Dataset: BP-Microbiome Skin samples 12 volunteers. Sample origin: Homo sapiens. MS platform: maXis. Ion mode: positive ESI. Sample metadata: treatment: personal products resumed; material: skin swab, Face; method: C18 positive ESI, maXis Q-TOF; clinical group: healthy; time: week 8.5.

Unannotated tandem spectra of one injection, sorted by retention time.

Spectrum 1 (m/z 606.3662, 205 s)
strong (>30%): 600.3209 598.3563 597.8605 589.8411 305.1527 283.1767 133.0849
medium (5-30%): 600.8271 589.3417 423.6844 331.1763 287.1488 275.1389 265.1508 209.1118 191.1045 167.0711 155.0713

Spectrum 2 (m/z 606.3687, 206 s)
strong (>30%): 606.3619 600.0197 598.3556 597.8442 589.3439 437.1958 373.1071 349.7165 317.0866 313.1624 280.0975 251.0770 232.1509 189.0955 177.1118 177.0522 174.8740 133.0863

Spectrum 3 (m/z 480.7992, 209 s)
strong (>30%): 479.2326 437.1664 417.7312 321.1312 306.0649 266.1585 221.1351 208.0896 199.1348 183.0592 168.0798 155.0960 147.0963 137.0557 133.0841 124.0933 122.0687 89.0636

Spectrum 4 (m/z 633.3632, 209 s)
strong (>30%): 633.3668 631.3143 620.4229 600.3359 600.2287 592.1517 588.7413 470.7705 457.2561 421.1675 343.0677 331.1835 327.2019 269.1669 240.1237 201.1203 133.0853 91.0477

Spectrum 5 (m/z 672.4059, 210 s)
strong (>30%): 672.4101 664.3929 663.8990 655.8951 655.3884 653.2041 466.2225 463.3467 413.2456 349.1802 329.1932 205.0866 177.1064 133.1100 133.0858 113.0583 111.0466 103.0793

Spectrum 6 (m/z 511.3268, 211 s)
strong (>30%): 503.3209 502.8227 221.1359 177.1099 133.0859 89.0577
medium (5-30%): 509.2577 477.2194 296.1905 280.0875 243.1490 221.0938 199.1264 155.0974 132.0794 131.0715 124.0813 102.0645

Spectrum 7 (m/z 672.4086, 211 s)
strong (>30%): 672.4110 666.3776 664.3993 663.8942 655.8860 635.8632 633.8846 305.1575 249.1435 226.1086 201.1136 195.1241 177.1164 175.0966 133.0867 124.1000 89.0603 87.0461

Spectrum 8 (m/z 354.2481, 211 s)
strong (>30%): 354.2480 352.2126 337.2529 337.2127 320.2094 310.1652 271.1504 239.1052 227.0902 207.1416 191.1650 184.0747 150.0891 145.0996 133.0866 129.0944 103.0752 85.0642

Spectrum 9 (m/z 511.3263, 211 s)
strong (>30%): 511.3231 505.2792 503.3123 502.8246 494.2888 473.2628 465.1629 384.0103 357.1236 344.2287 317.7028 219.1237 210.1099 181.0422 177.1157 146.0927 133.0855 86.0978

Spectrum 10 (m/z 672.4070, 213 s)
strong (>30%): 664.8988 664.4064 644.3833 415.1836 335.1787 221.1352 209.1204 208.1069 181.0471
medium (5-30%): 666.3731 584.1296 404.1070 343.1525 283.1767 273.0852 246.0654 199.0619 127.1121

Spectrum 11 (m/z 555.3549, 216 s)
strong (>30%): 552.3026 549.3151 547.3443 546.8298 469.1718 467.2533 446.1698 337.1506 297.9569 295.6918 231.0708 221.1293 197.9919 181.0689 144.0765 136.0847 133.0827 102.0685

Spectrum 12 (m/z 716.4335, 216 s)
strong (>30%): 714.3099 714.2462 708.9083 673.2401 635.7780 593.1924 538.1360 349.1962 343.0604 294.1703 290.0659 271.1046 245.1121 181.0497 155.0738 146.1071 133.0880 127.0337

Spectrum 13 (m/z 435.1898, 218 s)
strong (>30%): 435.1925 131.0874 107.0510
medium (5-30%): 417.1457 401.1552 380.2524 360.1730 319.1501 313.1342 305.1302 261.1649 173.0883 151.0746 123.0458 121.0604 108.0566 104.0686 96.9447

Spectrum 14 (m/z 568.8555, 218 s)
strong (>30%): 566.3268 496.1467 472.1691 449.1139 369.1356 358.1536 295.6827 248.9238 243.1503 233.1606 221.1356 208.1470 201.1118 199.1236 177.1150 176.0853 133.0833 89.0596

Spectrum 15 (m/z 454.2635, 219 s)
strong (>30%): 454.2634 452.3217 452.2621 451.2653 438.2446 408.2820 401.2589 355.6713 323.2903 319.1857 302.1063 251.1180 233.1152 219.0678 218.1097 209.1521 194.0038 133.0844

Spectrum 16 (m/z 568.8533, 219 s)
strong (>30%): 563.2326 551.1541 546.8409 545.2847 515.1627 512.2654 390.1942 367.1790 288.1090 269.1899 249.0808 243.1522 227.0752 202.0547 184.0855 140.0486 134.0838 133.0852

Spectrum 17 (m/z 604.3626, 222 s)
strong (>30%): 604.3616 587.8499 410.1336 388.1432 359.1440 297.1067 259.1067 250.1173 243.1507 221.1376 201.1514 198.1291 159.0977 156.1104 146.1000 137.0605 124.0801 103.0430

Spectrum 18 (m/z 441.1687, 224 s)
strong (>30%): 441.1680
medium (5-30%): 439.2268 438.2287 425.3267 412.1106 273.1146 267.1550 241.1351 239.1204 237.1448 231.1302 225.1052 188.1016 146.0917 135.0430 133.0860 125.0518 102.0685

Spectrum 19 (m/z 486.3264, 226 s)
strong (>30%): 486.3286 103.0764
medium (5-30%): 469.3024 468.3796 386.1714 349.2220 347.1077 341.1593 289.0409 211.0451 205.1492 190.1328 177.1113 173.0804 158.0937 148.1012 133.0842 129.0958

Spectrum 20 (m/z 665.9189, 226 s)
strong (>30%): 657.3984 656.9191 634.2047 596.1202 551.2657 520.1013 475.2193 474.9420 343.1118 251.1588 227.1320 209.1175 207.1329 177.1116 167.0711 134.0929 133.0819 89.0605

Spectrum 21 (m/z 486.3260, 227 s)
strong (>30%): 486.3275
medium (5-30%): 453.2613 445.2254 435.3188 371.1014 351.2646 327.1620 272.0611 219.1442 212.8772 193.1546 147.0988 146.0254 135.0038 133.0843 131.0692 103.0725 89.0613

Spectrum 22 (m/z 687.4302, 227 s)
strong (>30%): 687.4391 685.0222 679.4127 678.9248 670.5517 461.1754 457.1499 420.2623 327.1548 293.0836 238.0887 195.1268 171.1271 155.0971 153.0554 123.0767 117.0908 89.0613

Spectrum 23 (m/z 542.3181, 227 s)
strong (>30%): 542.3166 326.1452 279.1765 243.1211 205.1635 89.0594
medium (5-30%): 518.1628 367.2245 356.1287 332.1611 305.1573 228.1278 217.1009 173.0766 161.0973 133.0980 117.0564 99.0821

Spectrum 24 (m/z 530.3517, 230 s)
strong (>30%): 530.3522
medium (5-30%): 513.3097 502.2541 349.2296 331.1149 323.2009 263.0768 225.0934 201.0555 196.0610 157.0880 147.1024 133.0889 131.0680 129.0876 117.0921 103.0792 85.0642

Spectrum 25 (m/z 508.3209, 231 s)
strong (>30%): 504.3076 503.3150 502.9716 497.3254 494.9166 481.2537 361.2340 299.1764 277.1608 270.8428 254.1989 254.1418 221.1456 135.1009 133.0862 131.0761 125.0830 124.0767

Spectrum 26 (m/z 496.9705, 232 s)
strong (>30%): 494.2800 427.2684 265.1639 263.1284 243.1503 222.1357 221.1339 199.1208 177.1132 176.1038 173.1118 155.0984 151.0698 124.0801 95.0477 89.0586
medium (5-30%): 284.1645 276.1505

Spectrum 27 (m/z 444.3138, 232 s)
strong (>30%): 444.3148 103.0738
medium (5-30%): 429.2143 411.2314 396.0789 393.2595 393.1526 315.0932 298.1320 283.0898 276.0267 249.1529 198.0031 167.1071 165.0882 147.1060 143.1022 125.9627

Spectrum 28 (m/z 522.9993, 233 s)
strong (>30%): 520.6442 517.9895 511.9728 362.2208 347.2320 298.1663 287.1783 243.1505 232.1311 214.0681 210.1192 200.1263 188.1086 177.1124 166.0970 133.0862 102.0685 89.0782

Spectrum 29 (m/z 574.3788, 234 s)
strong (>30%): 574.3757
medium (5-30%): 553.9906 467.2792 440.1479 414.1636 329.1031 296.1103 284.1947 283.1701 263.0575 262.1008 239.1268 237.0593 226.1505 183.0674 177.1051 169.1176 147.1112

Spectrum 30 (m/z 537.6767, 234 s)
strong (>30%): 535.3007 533.6402 529.2405 527.7506 483.2576 480.1685 414.2688 342.0524 313.1308 295.7000 252.1691 221.1678 221.0615 199.1251 176.0986 166.0885 133.0873 102.0666

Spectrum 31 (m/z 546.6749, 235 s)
strong (>30%): 541.6699 529.2955 411.9416 328.1842 300.1952 274.1935 270.8462 225.0786 221.1381 199.1249 187.0943 177.1105 166.7938 144.0742 139.1139 133.0861 102.0706 89.0588

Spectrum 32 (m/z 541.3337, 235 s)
strong (>30%): 539.2869 518.9961 265.1654 256.1678 252.0861 251.1968 243.1505 243.1027 221.1366 219.0561 199.1238 188.1051 164.1038 155.0979 154.1099 146.0952 133.0861 103.0349

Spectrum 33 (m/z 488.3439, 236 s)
strong (>30%): 488.3411 471.3145 465.2360 429.2598 393.1922 333.2237 253.1446 245.0780 229.1470 218.1038 181.1279 180.0726 176.1382 169.1306 147.1018 137.0233 131.1103 101.0589

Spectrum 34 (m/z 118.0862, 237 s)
strong (>30%): 118.0873
medium (5-30%): 118.1213

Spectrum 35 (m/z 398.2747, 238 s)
strong (>30%): 398.2765 125.0941 103.0757
medium (5-30%): 396.2806 382.2593 380.2874 362.2851 341.2137 323.2509 259.1353 221.0495 215.1107 167.1056 153.1341 135.0385 127.1099 104.0808 100.1158

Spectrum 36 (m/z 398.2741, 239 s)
strong (>30%): 398.2737 290.2861 147.1009 103.0747
medium (5-30%): 383.2083 372.1976 368.7119 365.1931 363.1370 259.0266 239.1267 221.1352 209.1406 191.1293 179.1294 149.0974 139.0482 125.0963

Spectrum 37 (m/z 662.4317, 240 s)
strong (>30%): 660.2599 659.2081 643.2585 625.3598 521.1312 418.1459 417.1100 304.6755 284.6909 267.0545 248.0746 191.1320 187.0807 182.0869 181.0823 181.0502 133.0614 85.0660

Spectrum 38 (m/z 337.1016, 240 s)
strong (>30%): 335.2552 335.1778 320.2271 290.1743 167.0943 129.0718 127.0673 97.0681
medium (5-30%): 323.0615 321.8050 309.0354 277.0979 259.0873 239.1236 231.1675 225.1113 151.1138 149.0243

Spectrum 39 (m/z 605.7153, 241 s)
strong (>30%): 602.5936 585.0432 576.4439 551.3035 395.2605 394.2177 266.1165 265.1510 252.1713 243.1522 190.1166 181.0503 168.1058 157.1030 151.0430 134.0930 125.0363 124.0779

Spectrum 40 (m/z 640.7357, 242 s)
strong (>30%): 640.7438 635.0672 634.7481 629.0241 335.2200 309.6648 296.1958 265.1788 254.1418 244.0675 221.1323 199.1012 188.1086 177.1125 133.0861 124.0794 102.0686
medium (5-30%): 291.1878

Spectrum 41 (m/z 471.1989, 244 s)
strong (>30%): 309.1466
medium (5-30%): 469.2432 469.0685 386.1482 320.1205 310.1519 253.0813 248.1248 221.1323 213.0398 192.0897 185.1003 163.0740 162.0668 161.0583 124.0845 89.0557 84.9121

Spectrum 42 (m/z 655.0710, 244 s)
strong (>30%): 649.4163 643.7226 575.1606 569.9567 441.2704 437.9360 435.0329 338.1187 249.0902 221.1412 178.1172 177.1120 155.0937 137.0581 134.0930 133.0874 119.0978 89.0609

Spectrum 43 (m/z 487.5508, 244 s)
strong (>30%): 471.2756 441.2830 423.7296 334.1751 327.2053 265.1607 221.1288 208.9509 199.1265 189.1092 177.1136 168.1057 155.1010 133.0885 127.0718 113.0583 103.0732 102.0655

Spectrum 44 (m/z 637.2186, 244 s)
strong (>30%): 637.2254 340.2129 221.1369 190.1165 177.1085
medium (5-30%): 634.7059 519.1726 504.2342 460.2795 370.2060 368.7196 331.1186 296.2163 201.1232 191.0689 155.0986 136.0893 124.0801

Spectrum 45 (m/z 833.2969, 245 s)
strong (>30%): 833.2977 795.8372 773.2808 663.2056 617.1918 596.9800 427.2662 425.0851 415.1513 407.0978 397.0646 353.1152 317.2282 308.1170 284.1377 265.1542 229.1138 124.0801

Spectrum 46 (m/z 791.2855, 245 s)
strong (>30%): 453.1083 379.2375 371.1130 367.1142 355.1915 353.1025 345.1182 307.1512 304.0755 251.1022 231.0799 207.0639 195.0546 192.0373 181.0689 167.0735 155.0738 133.0981

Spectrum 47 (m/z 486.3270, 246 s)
strong (>30%): 486.3249 103.0765
medium (5-30%): 484.3986 466.2396 405.1986 325.7289 277.0713 265.1670 263.1444 212.0601 187.0235 185.0955 183.1022 163.1501 147.1004 144.0789 133.0836 131.1033

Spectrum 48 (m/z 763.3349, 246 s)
strong (>30%): 763.3340
medium (5-30%): 760.2783 660.1474 473.1891 345.0922 337.2443 297.1201 218.1183
weak (<5%): 755.1837 621.2055 544.1940 516.1871 475.2237 309.1052 293.1721 232.0751 229.1077 137.0767

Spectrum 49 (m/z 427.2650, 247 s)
strong (>30%): 427.2635 395.1630 103.0760
medium (5-30%): 425.2448 397.2428 385.1213 383.0175 350.0994 313.2045 311.2268 297.1339 269.1506 253.1665 250.0919 221.1322 197.1089 167.1013 148.0986

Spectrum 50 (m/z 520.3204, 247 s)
strong (>30%): 505.2389 498.9935 498.4919 325.1837 308.1483 265.1638 243.1676 237.1510 223.1351 221.1351 186.1193 179.0682 177.1112 168.1031 155.0997 152.1026 102.0846 102.0655

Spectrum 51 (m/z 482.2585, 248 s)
strong (>30%): 465.2305 261.1327 249.1310 217.1080 187.0985 173.0809 155.0691 143.0739 111.0427
medium (5-30%): 454.1115 433.2071 351.1267 283.1666 250.1322 231.1312 220.1400 144.0773 115.0774

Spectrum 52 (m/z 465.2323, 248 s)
strong (>30%): 463.2632 403.2122 375.0486 365.1322 324.1378 285.1303 251.1308 219.1059 217.1024 187.0969 173.0836 171.1140 146.0950 144.0812 143.0682 139.1138 115.0710 91.0591

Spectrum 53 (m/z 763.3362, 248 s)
strong (>30%): 763.3342 702.4052 545.1125 453.2604 433.2598 341.0896 317.0652 308.1901 283.1031 245.0622 181.0983 124.0800
medium (5-30%): 721.6339 675.2753 455.0864 291.0893 237.1204 209.1319

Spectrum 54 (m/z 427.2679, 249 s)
strong (>30%): 427.2686 401.1073 377.1922 372.1322 350.0361 327.1979 221.0760 181.0448 177.1156 153.0932 147.0409 142.8288 133.0865 131.0692 121.0954 118.0932 117.0886 109.0965

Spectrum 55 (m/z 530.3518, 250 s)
strong (>30%): 530.3513
medium (5-30%): 515.8261 511.7931 503.3062 480.9529 459.3375 429.1279 304.2940 295.1772 213.1704 209.1521 197.1174 177.1131 167.0715 147.1001 145.1021 137.0209 125.0586

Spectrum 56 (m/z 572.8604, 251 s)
strong (>30%): 568.6026 387.9943 371.2280 294.8494 280.1741 276.1556 265.1653 261.1075 243.1482 221.1356 212.1326 199.1227 177.1138 117.0930 111.0759 102.0656 89.0586 87.0448

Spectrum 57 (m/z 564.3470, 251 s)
strong (>30%): 562.3475 561.3329 378.7229 367.1129 309.2067 296.1856 287.1482 265.1646 243.1519 230.1441 217.1214 173.0936 133.0890 124.0801 111.0717 102.0660 89.0568 88.0250

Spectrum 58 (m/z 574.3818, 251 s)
strong (>30%): 574.3785 572.3438 221.1414 177.1088 137.0978 133.0858 117.0866 113.0648 103.0746 102.0721 89.0611
medium (5-30%): 284.1749 235.8124 234.1151 161.0193 146.0942 124.0846 121.0409

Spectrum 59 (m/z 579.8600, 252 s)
strong (>30%): 577.3287 570.5459 501.8004 340.2059 311.1853 287.1787 283.0968 243.1525 221.1378 199.1258 191.7980 177.9768 177.1126 146.0965 133.0854 102.0677 89.0614 84.9433

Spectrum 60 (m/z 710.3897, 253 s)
strong (>30%): 278.1908
medium (5-30%): 280.1987 279.1938 233.1314
weak (<5%): 278.2348 234.1377 220.1314 218.1079 205.0992 192.0886 191.0867 180.0870 179.0849 173.1433 159.1178 159.0777 155.0857 108.0877

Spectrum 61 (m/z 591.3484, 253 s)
strong (>30%): 586.3663 555.1705 509.5695 371.2242 341.0789 340.1433 331.1947 328.1519 325.1912 279.1967 278.1880 274.1771 221.1353 206.1301 203.0745 177.1104 133.0867 89.0603

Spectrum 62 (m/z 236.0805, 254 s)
strong (>30%): 236.0805
medium (5-30%): 217.1419 176.0564 156.0756 146.0639

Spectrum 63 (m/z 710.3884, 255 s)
strong (>30%): 278.1900
medium (5-30%): 680.7212 664.1686 603.2281 575.1844 433.1194 404.1831 401.1155 385.2229 302.2549 279.2332 279.1932 240.1700 233.1334 205.1010 177.0469 161.0545 151.0723

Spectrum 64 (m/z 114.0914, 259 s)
strong (>30%): 114.0900
medium (5-30%): 114.0285

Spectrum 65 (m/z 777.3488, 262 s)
strong (>30%): 777.3498 775.7269 765.1765 757.6833 597.1117 587.6911 533.1032 530.0507 485.1258 417.1631 385.1305 349.0777 327.1229 209.1523 197.0925 181.0531 155.8200 89.0595

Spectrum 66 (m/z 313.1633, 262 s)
strong (>30%): 313.1614 301.1950 295.2266 134.1046
medium (5-30%): 311.2202 300.1023 295.1034 283.1101 281.1134 271.1343 259.1772 189.1228 163.0462 161.1303 156.1130 156.0906 143.1071 99.0229

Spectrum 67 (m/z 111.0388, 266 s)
strong (>30%): 100.0323 99.0129 97.0172 88.0250 74.9756
medium (5-30%): 99.0604

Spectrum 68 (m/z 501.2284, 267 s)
strong (>30%): 501.2311 146.0936
medium (5-30%): 499.2067 483.1786 291.1164 287.1783 262.1295 254.1322 221.1319 220.1135 210.1105 177.1128 144.0717 137.0604 133.0861 99.0484 89.0583 87.0466

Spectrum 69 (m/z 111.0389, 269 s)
strong (>30%): 105.0137 99.0128 96.0211

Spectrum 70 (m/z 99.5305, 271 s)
strong (>30%): 99.5306

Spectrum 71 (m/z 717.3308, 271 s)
strong (>30%): 717.3313
medium (5-30%): 699.3163 688.3671 664.4146 647.3442 610.5153 451.1302 439.1267 390.2177 387.1372 347.8714 321.1706 207.0959 178.0907 175.1133 167.0763 125.0941 121.0649

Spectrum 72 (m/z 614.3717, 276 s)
strong (>30%): 484.2634 385.2308 346.9414 309.1858 299.1799 286.1721 200.7963 193.1575 188.1059 187.1161 158.0813 146.0943 124.0801 122.0556 103.0632 102.0666 90.0641 89.0599

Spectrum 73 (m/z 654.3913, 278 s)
strong (>30%): 651.3542 598.4144 521.2634 447.2207 438.2526 416.3678 300.8502 256.8334 243.1535 199.1239 177.1114 175.0951 161.0597 133.1097 133.0856 113.0563 102.0680 87.0430

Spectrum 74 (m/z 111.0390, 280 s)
strong (>30%): 108.0154 102.0365 99.0110 88.0245 87.0022 79.0170
